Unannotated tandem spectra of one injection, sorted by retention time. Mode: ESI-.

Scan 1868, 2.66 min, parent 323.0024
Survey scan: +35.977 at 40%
BEGIN PEAKS
59.0115,50%;
78.9227,100%;
110.0206,25%;
111.0207,75%;
127.0931,50%;
152.0360,25%;
154.1554,25%;
174.0119,25%;
190.9598,75%;
190.9695,25%;
223.1819,50%;
255.1624,25%
END PEAKS

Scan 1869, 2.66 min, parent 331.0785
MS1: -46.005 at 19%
BEGIN PEAKS
87.0091,100%;
190.9462,10%
END PEAKS

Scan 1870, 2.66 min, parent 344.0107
BEGIN PEAKS
41.9951,50%;
61.9851,100%;
72.9930,100%;
87.0105,100%;
110.0206,50%;
111.0207,100%;
116.9246,50%;
142.9467,50%;
147.0429,50%;
152.0309,50%;
166.0586,50%;
282.0732,50%
END PEAKS

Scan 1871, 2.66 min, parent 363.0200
BEGIN PEAKS
41.9960,33%;
59.0147,33%;
61.9907,67%;
110.0221,100%;
111.0148,33%;
117.0568,33%;
140.0318,33%;
152.0326,33%;
174.0119,33%;
198.9543,33%;
200.0538,67%;
203.0300,33%;
243.0500,33%
END PEAKS

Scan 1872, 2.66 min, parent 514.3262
BEGIN PEAKS
61.9873,100%;
110.0280,33%
END PEAKS

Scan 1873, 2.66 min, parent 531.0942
BEGIN PEAKS
176.0064,15%;
197.9823,15%;
265.0493,15%;
267.0157,29%;
287.1365,15%;
306.2447,15%;
330.0248,100%;
330.0478,44%;
331.0288,15%;
398.0438,15%;
399.0453,59%;
487.0963,29%
END PEAKS

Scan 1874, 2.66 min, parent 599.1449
BEGIN PEAKS
74.0109,17%;
111.0237,17%;
140.0368,17%;
177.1379,17%;
192.0487,68%;
200.0518,17%;
243.0566,51%;
257.0333,17%;
265.0447,17%;
289.1090,34%;
326.0496,17%;
330.0223,17%;
398.0522,17%;
398.0719,100%;
399.0368,17%;
399.0705,34%;
458.0597,17%;
458.0807,17%;
467.0957,34%;
467.1109,17%;
488.0923,17%;
599.1394,68%
END PEAKS

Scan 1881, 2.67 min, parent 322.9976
BEGIN PEAKS
41.9987,20%;
61.9884,20%;
78.9114,60%;
78.9189,100%;
82.0259,20%;
82.0335,20%;
99.9483,20%;
110.0235,60%;
111.0221,100%;
122.0233,20%;
140.0351,20%;
152.0342,20%;
174.0155,60%;
190.9402,20%;
190.9577,40%;
243.0542,40%
END PEAKS

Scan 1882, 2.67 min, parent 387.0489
BEGIN PEAKS
59.0169,100%;
61.9873,100%;
78.9189,50%;
110.0309,50%;
111.0191,50%;
116.9260,100%
END PEAKS

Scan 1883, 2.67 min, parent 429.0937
BEGIN PEAKS
41.9996,40%;
44.9944,20%;
59.0158,40%;
111.0221,60%;
113.0224,60%;
132.9958,20%;
157.0350,40%;
175.0104,20%;
199.0354,20%;
215.0000,80%;
215.0392,20%;
229.0513,40%;
257.0443,20%;
317.0620,100%;
318.0660,20%;
347.0269,20%;
429.0967,20%
END PEAKS

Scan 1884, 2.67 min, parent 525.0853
BEGIN PEAKS
111.0191,25%;
152.0359,25%;
192.0447,25%;
199.0453,25%;
200.0576,50%;
215.0000,25%;
243.0586,100%;
243.0761,25%;
265.9993,25%;
283.2353,25%;
317.0594,25%;
324.0102,25%;
328.2224,25%;
347.0609,25%;
393.0274,25%;
429.1083,25%
END PEAKS

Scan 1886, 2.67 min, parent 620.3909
BEGIN PEAKS
157.0896,100%;
171.1102,100%;
185.1139,50%;
227.1986,50%;
255.2296,100%;
281.0544,50%;
355.0644,50%;
480.2912,50%;
616.3896,50%;
616.4385,50%;
616.4733,100%;
620.3870,100%
END PEAKS

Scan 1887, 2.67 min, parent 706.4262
BEGIN PEAKS
192.0427,50%;
616.4664,100%;
632.3824,100%
END PEAKS

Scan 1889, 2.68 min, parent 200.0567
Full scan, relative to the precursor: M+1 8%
BEGIN PEAKS
61.9895,100%;
82.0272,100%;
162.8385,100%;
164.8277,100%;
164.8439,100%
END PEAKS

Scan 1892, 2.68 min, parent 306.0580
BEGIN PEAKS
61.9873,100%
END PEAKS

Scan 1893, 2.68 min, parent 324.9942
BEGIN PEAKS
41.9987,36%;
59.0093,12%;
59.0158,12%;
61.9873,60%;
66.0328,12%;
80.9162,83%;
90.0365,12%;
110.0235,100%;
111.0191,36%;
123.9994,12%;
132.0269,12%;
140.0301,12%;
146.0273,12%;
151.0345,12%;
152.0377,36%;
155.0498,12%;
192.9570,24%;
200.0556,36%;
236.0667,12%;
243.0345,12%;
243.0674,24%
END PEAKS

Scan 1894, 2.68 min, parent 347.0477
BEGIN PEAKS
82.0285,50%;
94.9249,50%;
110.0220,50%;
111.0191,100%;
123.9994,50%;
140.0334,50%;
192.0213,50%;
215.0021,50%
END PEAKS

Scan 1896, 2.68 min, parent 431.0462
BEGIN PEAKS
59.0147,100%;
192.0486,33%;
223.0222,33%
END PEAKS

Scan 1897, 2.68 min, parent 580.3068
BEGIN PEAKS
44.9981,33%;
270.0803,67%;
281.2453,67%;
283.2471,67%;
305.2495,33%;
327.2227,33%;
506.2758,33%;
506.2948,33%;
506.3201,100%
END PEAKS

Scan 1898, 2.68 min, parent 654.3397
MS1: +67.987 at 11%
BEGIN PEAKS
59.0093,25%;
224.0664,25%;
281.2453,50%;
283.2447,25%;
327.2278,100%;
355.2577,50%;
506.3201,50%;
506.3391,50%;
552.2852,25%;
580.2870,75%;
604.3541,25%;
654.3434,25%
END PEAKS

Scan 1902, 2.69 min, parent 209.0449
BEGIN PEAKS
41.9997,100%;
92.9300,100%
END PEAKS

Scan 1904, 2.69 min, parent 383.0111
BEGIN PEAKS
111.0221,100%;
190.9617,100%;
223.1944,100%;
229.1450,100%;
271.0974,100%
END PEAKS

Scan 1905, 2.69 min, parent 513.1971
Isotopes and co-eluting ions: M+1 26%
BEGIN PEAKS
155.0411,67%;
301.1075,67%;
345.1319,100%;
389.1706,100%
END PEAKS

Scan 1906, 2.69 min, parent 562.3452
BEGIN PEAKS
155.0516,100%;
268.7934,100%;
269.1022,100%;
309.2816,100%
END PEAKS

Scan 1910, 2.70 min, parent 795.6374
BEGIN PEAKS
92.9272,58%;
94.9250,5%;
168.0381,5%;
253.2200,10%;
281.2501,10%;
282.2407,5%;
687.5309,15%;
688.5298,10%;
713.4434,5%;
713.4584,10%;
713.5222,15%;
713.5522,20%;
713.5897,10%;
714.4871,10%;
714.5359,15%;
721.5242,10%;
744.5474,20%;
745.4794,10%;
745.5024,10%;
745.5599,72%;
746.5501,15%;
795.6450,100%
END PEAKS

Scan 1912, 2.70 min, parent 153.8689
BEGIN PEAKS
93.0506,100%
END PEAKS

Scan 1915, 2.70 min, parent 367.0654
BEGIN PEAKS
59.0104,7%;
61.9829,7%;
79.9572,13%;
92.9259,7%;
92.9367,7%;
94.9770,7%;
107.0345,7%;
114.0300,7%;
119.9477,13%;
122.9751,13%;
134.0447,100%
END PEAKS

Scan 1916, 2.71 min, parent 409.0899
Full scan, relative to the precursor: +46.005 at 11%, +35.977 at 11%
BEGIN PEAKS
134.0464,50%;
165.0551,100%;
241.0671,100%;
255.0793,50%;
283.0911,100%
END PEAKS

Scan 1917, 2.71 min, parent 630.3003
BEGIN PEAKS
168.0417,33%;
241.0627,67%;
262.7802,33%;
270.0781,67%;
283.2354,33%;
303.2398,100%;
327.2380,67%;
498.2742,33%;
556.2883,67%;
580.2941,67%;
580.3245,33%
END PEAKS

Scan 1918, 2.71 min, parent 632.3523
BEGIN PEAKS
253.2111,33%;
281.2501,33%;
283.2330,33%;
303.2202,33%;
305.2348,33%;
305.2545,67%;
327.2253,100%;
556.2916,67%;
558.3184,67%;
580.2873,67%;
582.2861,33%;
582.3234,67%;
588.3269,33%
END PEAKS

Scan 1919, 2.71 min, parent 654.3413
BEGIN PEAKS
44.9981,33%;
59.0137,33%;
268.8072,33%;
270.0666,33%;
305.2422,33%;
327.2304,100%;
580.2974,100%;
581.3032,33%;
632.3755,33%
END PEAKS

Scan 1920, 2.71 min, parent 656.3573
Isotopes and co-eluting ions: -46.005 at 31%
BEGIN PEAKS
143.0660,33%;
168.0399,33%;
283.2472,67%;
327.2126,33%;
327.2304,67%;
329.2517,100%;
580.2907,67%;
580.3313,33%;
582.3030,67%;
582.3403,33%;
583.3207,33%;
606.3665,67%
END PEAKS

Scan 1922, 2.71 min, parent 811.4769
BEGIN PEAKS
687.5347,100%;
688.5667,9%;
702.4852,4%;
761.5712,6%;
761.6061,4%
END PEAKS

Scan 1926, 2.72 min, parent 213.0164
BEGIN PEAKS
57.0357,33%;
71.0161,100%;
75.0116,33%;
94.9250,67%;
147.0343,33%
END PEAKS

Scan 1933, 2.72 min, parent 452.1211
BEGIN PEAKS
44.9972,20%;
75.0043,20%;
85.0218,20%;
96.9606,20%;
134.0480,60%;
148.0430,20%;
199.0454,20%;
227.1923,40%;
227.2072,40%;
255.2275,60%;
271.0558,40%;
292.0743,20%;
292.0887,20%;
317.0696,100%;
334.0806,20%;
334.0960,20%;
364.1051,20%;
372.3152,20%;
452.1215,60%
END PEAKS

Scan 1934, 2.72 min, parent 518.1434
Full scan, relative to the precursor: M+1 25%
BEGIN PEAKS
61.9862,8%;
92.9286,8%;
111.0177,41%;
134.0464,100%;
135.0455,8%;
179.0393,8%;
189.1234,8%;
199.0296,8%;
255.2297,17%;
268.7980,17%;
270.0643,8%;
271.0627,41%;
317.0546,8%;
406.0905,8%;
406.1132,49%;
452.0857,8%
END PEAKS

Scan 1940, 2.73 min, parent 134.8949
BEGIN PEAKS
99.9244,100%;
107.0360,4%;
108.0355,4%;
134.8953,26%
END PEAKS

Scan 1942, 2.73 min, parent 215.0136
BEGIN PEAKS
59.0126,100%;
93.0316,100%;
96.9578,100%;
99.9258,100%
END PEAKS

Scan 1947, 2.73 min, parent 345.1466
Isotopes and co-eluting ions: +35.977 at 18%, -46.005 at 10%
BEGIN PEAKS
59.0158,5%;
74.0278,8%;
125.0767,5%;
134.0448,100%;
235.1545,5%
END PEAKS

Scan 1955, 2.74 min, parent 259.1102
BEGIN PEAKS
74.0218,100%;
97.0353,16%;
111.0547,16%;
181.1286,31%
END PEAKS

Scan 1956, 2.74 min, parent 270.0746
BEGIN PEAKS
74.0278,100%;
94.9236,50%
END PEAKS

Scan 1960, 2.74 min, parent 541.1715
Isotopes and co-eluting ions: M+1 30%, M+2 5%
BEGIN PEAKS
134.0480,100%;
135.0504,5%;
271.0627,40%;
406.1132,43%;
541.1642,43%
END PEAKS

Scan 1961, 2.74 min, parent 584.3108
BEGIN PEAKS
134.0480,100%;
270.0712,7%;
271.0720,35%;
281.2524,13%;
406.1160,100%;
534.3118,36%;
541.1609,53%;
542.1714,10%
END PEAKS

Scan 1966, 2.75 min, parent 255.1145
BEGIN PEAKS
61.9829,33%;
61.9929,67%;
88.0437,67%;
91.0607,67%;
103.0556,33%;
171.0863,33%;
198.9542,33%;
201.8385,100%;
211.1217,33%;
219.8462,33%
END PEAKS

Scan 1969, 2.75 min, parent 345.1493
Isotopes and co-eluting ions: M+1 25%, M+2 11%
BEGIN PEAKS
42.0006,50%;
59.0147,25%;
74.0278,75%;
78.9227,25%;
83.0229,50%;
91.0500,25%;
94.9222,25%;
98.0316,50%;
127.0868,25%;
158.0527,25%;
166.1346,50%;
176.1052,25%;
178.1230,25%;
215.1217,25%;
227.0695,100%;
229.1344,50%;
231.1317,25%;
235.1458,50%;
267.1649,25%;
273.1325,50%;
299.1503,50%
END PEAKS

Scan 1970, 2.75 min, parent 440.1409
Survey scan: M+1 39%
BEGIN PEAKS
74.0254,11%;
134.0464,21%;
134.0529,11%;
218.1204,11%;
229.1344,11%;
233.0883,11%;
235.1415,11%;
305.0827,100%;
306.0799,11%;
440.1433,32%
END PEAKS

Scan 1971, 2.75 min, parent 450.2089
BEGIN PEAKS
58.0301,33%;
75.0091,33%;
92.9273,33%;
111.0192,33%;
130.0822,67%;
134.0480,67%;
189.0654,33%;
196.0318,33%;
212.0680,67%;
216.1389,33%;
228.0445,33%;
253.2200,100%;
253.2312,33%;
256.0452,33%;
259.1597,33%;
260.0789,67%;
270.0689,33%;
277.1461,33%;
291.0905,33%;
305.0704,100%;
315.0861,33%;
316.0796,100%
END PEAKS

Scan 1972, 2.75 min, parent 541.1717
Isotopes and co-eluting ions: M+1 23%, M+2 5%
BEGIN PEAKS
134.0464,100%;
271.0627,31%;
406.1160,41%;
541.1707,47%
END PEAKS

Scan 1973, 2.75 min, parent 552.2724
BEGIN PEAKS
44.9963,9%;
134.0480,100%;
140.0085,7%;
196.0396,4%;
229.1939,7%;
242.0433,15%;
249.1847,4%;
271.0650,57%;
283.2496,20%;
284.2437,4%;
327.2330,55%;
328.2327,4%;
406.1103,41%;
541.1707,37%;
542.1682,4%;
552.2656,7%
END PEAKS

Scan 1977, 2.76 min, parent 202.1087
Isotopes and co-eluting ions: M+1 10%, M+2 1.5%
BEGIN PEAKS
130.0838,100%
END PEAKS

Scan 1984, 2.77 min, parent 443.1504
BEGIN PEAKS
134.0464,100%;
134.0610,17%;
135.0471,17%;
157.0351,50%;
278.2536,17%;
291.1960,17%;
292.0887,66%;
308.0991,66%;
308.2274,17%;
309.1161,17%;
352.2108,33%;
353.2294,17%
END PEAKS

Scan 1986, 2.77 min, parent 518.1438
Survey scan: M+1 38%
BEGIN PEAKS
92.9313,4%;
94.9236,4%;
111.0207,67%;
134.0480,100%;
199.0316,4%;
227.2008,4%;
255.2297,4%;
270.8014,4%;
271.0651,56%;
317.0696,17%;
317.0821,4%;
383.0989,4%;
406.1075,38%;
452.1096,25%;
452.1305,4%;
452.2739,4%;
518.1409,13%
END PEAKS

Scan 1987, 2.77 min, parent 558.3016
BEGIN PEAKS
44.9963,20%;
111.0192,80%;
134.0480,80%;
168.0381,40%;
253.2044,20%;
255.2319,100%;
271.0604,80%;
281.2548,60%;
303.2374,20%;
333.2618,20%;
391.1217,40%;
391.1412,40%;
406.0990,60%;
506.2603,20%;
506.2919,20%;
506.3267,40%;
508.2984,40%;
508.3396,20%;
518.1313,20%;
518.1633,20%
END PEAKS

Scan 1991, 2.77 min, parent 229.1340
BEGIN PEAKS
42.0006,100%;
59.0104,50%;
59.0201,50%;
82.0196,50%;
86.0211,50%;
87.0091,50%;
91.0594,50%;
94.9222,100%;
100.0031,50%;
117.0340,50%;
128.0469,50%;
130.0614,50%;
158.0616,50%
END PEAKS

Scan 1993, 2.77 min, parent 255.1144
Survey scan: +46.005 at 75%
BEGIN PEAKS
61.9829,25%;
61.9895,50%;
88.0411,50%;
91.0540,100%;
149.0363,50%;
164.0818,50%;
183.9973,25%;
198.9503,25%;
201.8305,25%
END PEAKS

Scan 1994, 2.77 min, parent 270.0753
BEGIN PEAKS
92.9313,100%;
94.9209,50%;
132.0448,50%;
138.0667,50%;
156.0523,50%
END PEAKS

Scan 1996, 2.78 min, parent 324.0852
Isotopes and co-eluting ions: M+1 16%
BEGIN PEAKS
59.0093,6%;
92.9232,6%;
92.9354,6%;
111.0192,6%;
127.0884,6%;
134.0431,100%;
254.1600,12%
END PEAKS

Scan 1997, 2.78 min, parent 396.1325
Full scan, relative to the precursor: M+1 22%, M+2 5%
BEGIN PEAKS
134.0496,100%;
157.0333,10%;
261.0815,36%;
396.1370,5%
END PEAKS

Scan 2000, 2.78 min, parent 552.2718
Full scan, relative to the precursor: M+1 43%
BEGIN PEAKS
45.0000,17%;
140.0119,8%;
177.1585,4%;
196.0377,11%;
229.1918,4%;
229.2046,4%;
242.0477,23%;
249.1847,4%;
281.2548,15%;
283.2425,74%;
284.2532,4%;
327.2356,100%;
328.2353,4%
END PEAKS

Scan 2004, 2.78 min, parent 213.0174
BEGIN PEAKS
57.0357,67%;
59.0169,67%;
71.0137,100%;
87.0065,100%;
92.0192,33%;
94.9222,67%;
99.0107,33%;
119.0352,33%;
147.0309,33%
END PEAKS

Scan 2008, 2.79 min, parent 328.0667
BEGIN PEAKS
59.0169,12%;
61.9884,24%;
92.9272,12%;
94.9263,24%;
134.0463,100%;
135.0503,36%;
136.0548,24%;
162.0541,12%;
310.9938,12%
END PEAKS

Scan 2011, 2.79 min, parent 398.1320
BEGIN PEAKS
79.9584,6%;
134.0512,8%;
229.1321,8%;
352.0392,100%
END PEAKS

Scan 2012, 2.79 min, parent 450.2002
BEGIN PEAKS
75.0115,20%;
130.0773,20%;
134.0447,60%;
189.0673,20%;
228.0592,20%;
229.1300,20%;
253.2177,40%;
260.0561,20%;
260.0742,60%;
260.1241,20%;
261.0790,20%;
270.0503,20%;
316.0719,60%;
319.1118,40%;
333.0974,20%;
352.0497,100%;
353.0549,40%;
450.1992,60%
END PEAKS

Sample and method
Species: Homo sapiens
Instrument: ABI Sciex 6600 TripleTOF
Study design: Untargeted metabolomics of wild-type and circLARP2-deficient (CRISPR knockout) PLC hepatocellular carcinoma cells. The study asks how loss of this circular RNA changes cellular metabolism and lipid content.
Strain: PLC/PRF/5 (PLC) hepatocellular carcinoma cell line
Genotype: circLARP2 knockout
Material: Cultured cells
This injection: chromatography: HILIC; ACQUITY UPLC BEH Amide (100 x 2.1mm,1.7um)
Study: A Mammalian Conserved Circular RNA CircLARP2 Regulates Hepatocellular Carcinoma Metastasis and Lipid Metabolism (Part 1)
